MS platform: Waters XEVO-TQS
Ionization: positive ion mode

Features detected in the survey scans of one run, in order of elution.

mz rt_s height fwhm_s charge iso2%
326.241 348 8.0e6 54 - -
518.346 351 7.5e6 35 - -
326.369 354 7.8e6 120 - -
584.213 354 7.6e6 16 - -
684.450 354 7.2e6 60 - -
326.433 354 7.0e6 60 - -
758.635 358 8.7e6 168 - -
685.027 358 7.3e6 108 - -
685.155 358 6.8e6 54 - -
445.693 358 6.4e6 35 - -
683.874 361 1.1e7 179 - -
758.251 361 8.8e6 136 - -
758.827 361 8.6e6 108 - -
759.595 361 7.9e6 95 - -
759.467 361 7.8e6 98 - -
757.931 364 1.1e7 174 - -
758.955 364 9.4e6 165 - -
758.315 364 9.0e6 165 - -
685.859 364 7.8e6 47 - -
750.762 364 7.3e6 66 - -
759.979 364 7.2e6 60 - -
584.277 364 7.2e6 35 - -
584.533 364 6.7e6 16 - -
759.851 367 8.4e6 98 - -
562.386 367 8.3e6 51 - -
685.091 367 7.8e6 70 - -
570.323 367 7.7e6 44 - -
118.433 367 7.3e6 51 - -
570.643 367 6.7e6 32 - -
683.618 370 9.7e6 183 - -
684.002 370 9.5e6 171 - -
683.554 370 8.8e6 139 - -
150.317 370 8.4e6 16 - -
584.405 370 8.3e6 41 - -
759.915 370 8.3e6 123 - -
684.771 370 7.6e6 92 - -
562.321 370 6.6e6 57 - -
757.995 373 1.1e7 179 - -
684.195 373 9.6e6 161 - -
684.258 373 8.4e6 168 - -
757.483 373 8.2e6 76 - -
757.419 373 6.5e6 35 - -
584.469 373 6.4e6 22 - -
760.363 373 6.4e6 28 - -
240.394 377 1.1e7 198 - -
684.130 377 1.0e7 189 - -
759.339 377 8.3e6 108 - -
710.630 377 8.1e6 47 - -
622.746 377 7.0e6 51 - -
750.634 377 6.8e6 35 - -
239.754 377 5.6e6 22 - -
757.611 380 1.0e7 173 - -
758.187 380 9.6e6 171 - -
758.891 383 1.0e7 152 - -
387.824 383 9.9e6 183 - -
758.443 383 9.2e6 101 - -
758.379 383 7.9e6 149 - -
684.579 383 7.0e6 85 - -
683.938 386 1.1e7 211 - -
757.739 386 1.0e7 176 - -
759.211 386 9.7e6 98 - -
758.507 386 8.7e6 111 - -
683.490 386 7.7e6 66 - -
460.095 386 7.6e6 16 - -
606.232 386 6.5e6 25 - -
758.123 389 1.1e7 174 - -
683.810 389 1.0e7 171 - -
684.066 389 1.0e7 171 - -
684.899 389 9.3e6 123 - -
758.699 389 9.0e6 149 - -
684.387 389 8.6e6 92 - -
759.659 389 8.5e6 98 - -
759.723 389 8.1e6 101 - -
460.480 389 7.1e6 44 - -
760.299 389 6.9e6 73 - -
757.675 392 1.1e7 176 - -
683.746 392 9.9e6 174 - -
562.257 392 7.3e6 19 - -
798.831 392 7.0e6 114 - -
684.963 392 6.9e6 85 - -
387.760 392 6.8e6 35 - -
758.059 396 1.1e7 170 - -
759.147 396 9.1e6 155 - -
584.341 396 7.7e6 92 - -
760.235 396 7.4e6 25 - -
757.867 399 1.3e7 171 - -
757.803 399 1.2e7 173 - -
758.571 399 1.0e7 95 - -
683.682 399 9.7e6 174 - -
268.242 399 8.5e6 104 - -
684.322 399 7.8e6 111 - -
759.403 399 7.7e6 38 - -
268.370 399 6.9e6 13 - -
540.238 399 6.0e6 25 - -
753.706 399 5.8e6 28 - -
758.763 402 8.7e6 146 - -
759.083 402 8.3e6 149 - -
759.787 402 7.7e6 95 - -
326.241 402 7.0e6 35 - -
685.987 402 6.9e6 38 - -
540.302 402 6.7e6 16 - -
757.547 405 8.9e6 171 - -
760.107 405 8.6e6 51 - -
798.767 405 7.3e6 146 - -
326.305 408 7.3e6 22 - -
239.882 411 1.3e7 255 - -
750.890 411 7.6e6 119 - -
267.986 411 7.5e6 63 - -
666.720 414 7.8e6 41 - -
751.146 414 7.3e6 103 - -
268.370 421 7.4e6 19 - -
402.355 424 1.2e7 262 - -
268.178 424 8.5e6 161 - -
750.826 424 7.3e6 164 - -
754.730 424 6.5e6 35 - -
606.232 424 5.8e6 19 - -
710.630 427 9.0e6 129 - -
751.082 427 7.3e6 192 - -
540.174 427 7.3e6 129 - -
268.050 427 7.1e6 70 - -
606.296 427 6.8e6 16 - -
540.366 430 7.2e6 19 - -
711.014 430 7.1e6 16 - -
402.419 433 1.1e7 262 - -
758.827 433 8.1e6 57 - -
268.242 433 6.5e6 19 - -
628.443 433 6.2e6 32 - -
518.282 437 8.9e6 119 - -
750.762 437 7.3e6 72 - -
799.279 437 6.4e6 35 - -
334.756 437 6.0e6 32 - -
710.694 440 8.4e6 129 - -
268.306 440 8.0e6 92 - -
667.168 440 6.9e6 122 - -
358.313 440 6.7e6 28 - -
535.245 440 6.6e6 28 - -
623.194 440 6.3e6 19 - -
709.925 443 1.4e7 379 - -
750.954 443 7.4e6 113 - -
564.178 443 6.8e6 32 - -
759.787 443 5.9e6 35 - -
117.665 449 1.3e7 227 - -
606.424 449 7.7e6 94 - -
798.831 449 6.7e6 19 - -
357.993 449 6.3e6 22 - -
118.433 452 9.9e6 132 - -
754.795 452 7.2e6 22 - -
628.251 452 7.0e6 32 - -
667.040 452 6.6e6 66 - -
797.999 456 1.0e7 233 - -
579.284 456 6.8e6 110 - -
358.121 456 6.7e6 107 - -
710.822 456 6.5e6 35 - -
608.216 456 6.2e6 84 - -
579.092 456 6.1e6 19 - -
358.057 459 6.8e6 94 - -
666.528 462 1.1e7 262 - -
117.601 462 7.6e6 28 - -
518.218 462 7.3e6 40 - -
562.065 462 6.0e6 75 - -
759.403 462 5.4e6 32 - -
754.026 465 1.2e7 240 - -
666.720 465 8.7e6 116 - -
750.698 465 7.6e6 59 - -
666.784 465 6.9e6 132 - -
759.915 465 6.6e6 25 - -
608.088 465 6.5e6 53 - -
628.379 465 6.0e6 40 - -
606.616 465 5.8e6 19 - -
446.013 468 1.3e7 192 - -
303.644 468 7.9e6 35 - -
606.360 468 7.8e6 100 - -
606.488 468 7.0e6 66 - -
758.443 468 6.1e6 28 - -
608.408 468 6.0e6 16 - -
562.386 471 8.9e6 126 - -
754.282 475 1.3e7 246 - -
362.730 475 1.2e7 192 - -
562.193 475 7.3e6 69 - -
608.024 475 7.1e6 84 - -
608.280 475 6.2e6 37 - -
667.296 475 6.0e6 34 - -
754.795 478 6.3e6 15 - -
518.474 478 6.3e6 40 - -
666.912 478 6.1e6 72 - -
584.661 478 6.1e6 19 - -
667.232 481 7.4e6 43 - -
564.306 481 7.3e6 66 - -
579.220 481 7.1e6 18 - -
650.334 481 6.6e6 34 - -
667.104 481 6.6e6 62 - -
711.206 481 6.5e6 28 - -
622.682 486 1.4e7 145 - -
665.824 486 1.3e7 240 - -
754.602 486 1.0e7 135 - -
402.483 486 9.2e6 252 - -
534.925 486 7.3e6 59 - -
578.900 486 6.7e6 75 - -
358.441 486 5.6e6 34 - -
622.618 489 1.2e7 236 - -
